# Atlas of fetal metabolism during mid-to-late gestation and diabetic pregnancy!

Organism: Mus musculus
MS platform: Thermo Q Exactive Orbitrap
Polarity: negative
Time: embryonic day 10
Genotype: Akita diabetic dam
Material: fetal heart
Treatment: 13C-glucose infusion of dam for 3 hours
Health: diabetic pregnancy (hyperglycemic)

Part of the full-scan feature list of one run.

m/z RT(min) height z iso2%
334.878 9.53 2.4e5 - -
425.079 9.53 2.2e5 1 -
404.012 9.53 1.1e5 - -
95.023 9.53 8.3e4 - -
293.968 9.53 7.5e4 - -
152.001 9.53 6.7e4 - -
523.054 9.53 6.4e4 - -
432.854 9.53 6.3e4 - -
207.003 9.53 6.2e4 - -
728.792 9.53 6.0e4 - -
304.981 9.53 5.3e4 - -
826.767 9.53 3.3e4 - -
135.023 9.53 3.0e4 - -
228.980 9.53 3.0e4 - -
378.957 9.53 2.9e4 - -
576.081 9.53 2.7e4 - -
193.034 9.53 2.3e4 - -
135.024 9.53 2.2e4 - -
328.935 9.53 2.1e4 - -
316.908 9.53 1.8e4 - -
197.019 9.59 1.0e5 - -
630.815 9.59 9.3e4 - -
213.006 9.59 4.1e4 - -
176.018 9.59 3.3e4 - -
426.912 9.59 3.3e4 - -
163.013 9.59 3.0e4 - -
721.944 9.59 2.7e4 - -
135.046 9.59 2.6e4 - -
326.972 9.59 2.6e4 - -
346.946 9.59 2.4e4 - -
171.987 9.59 2.2e4 - -
153.029 9.59 2.0e4 - -
234.003 9.59 1.9e4 - -
362.049 9.64 2.8e5 1 18
201.980 9.64 1.8e5 - -
319.042 9.64 5.5e4 - -
460.025 9.64 5.4e4 - -
164.985 9.64 5.3e4 - -
365.059 9.64 4.9e4 - -
178.902 9.64 4.2e4 - -
536.066 9.64 3.4e4 - -
222.014 9.64 3.3e4 - -
250.855 9.64 2.5e4 - -
174.980 9.64 1.9e4 - -
750.773 9.64 1.4e4 - -
548.810 9.64 1.4e4 - -
175.034 9.70 3.0e5 - -
196.893 9.70 3.0e5 - -
402.993 9.70 1.1e5 - -
132.029 9.70 1.0e5 - -
176.038 9.70 1.0e5 - -
273.012 9.70 7.9e4 - -
210.003 9.70 7.0e4 - -
138.029 9.70 6.4e4 - -
182.019 9.70 6.2e4 - -
177.041 9.70 4.9e4 - -
370.988 9.70 3.8e4 - -
426.021 9.70 3.6e4 - -
330.869 9.70 3.4e4 - -
179.018 9.70 3.2e4 - -
407.008 9.70 3.1e4 - -
417.019 9.70 2.9e4 - -
500.969 9.70 2.8e4 - -
295.084 9.70 2.7e4 - -
251.039 9.70 2.7e4 - -
222.006 9.70 2.4e4 - -
133.032 9.70 2.4e4 - -
367.066 9.70 2.1e4 - -
112.998 9.70 1.7e4 - -
198.987 9.75 4.8e5 1 -
262.031 9.75 3.7e5 1 23
505.986 9.75 3.3e5 1 9
363.018 9.75 3.1e5 - -
360.008 9.75 2.0e5 - -
454.974 9.75 1.9e5 1 23
154.997 9.75 1.2e5 - -
460.994 9.75 8.8e4 - -
317.097 9.75 7.3e4 - -
457.984 9.75 6.3e4 - -
230.995 9.75 5.9e4 - -
527.954 9.75 5.7e4 1 -
362.014 9.75 5.7e4 - -
574.933 9.75 5.7e4 - -
415.074 9.75 5.5e4 - -
263.474 9.75 4.1e4 - -
476.956 9.75 4.0e4 - -
231.086 9.75 3.7e4 - -
552.950 9.75 3.4e4 - -
580.953 9.75 3.3e4 - -
197.008 9.75 3.0e4 - -
467.042 9.75 2.9e4 - -
378.979 9.75 2.8e4 - -
117.054 9.75 2.5e4 - -
184.989 9.75 2.4e4 - -
129.037 9.75 1.6e4 - -
225.014 9.81 1.8e5 - -
155.008 9.81 1.4e5 - -
182.937 9.81 6.9e4 - -
352.888 9.81 5.8e4 - -
111.007 9.81 4.0e4 - -
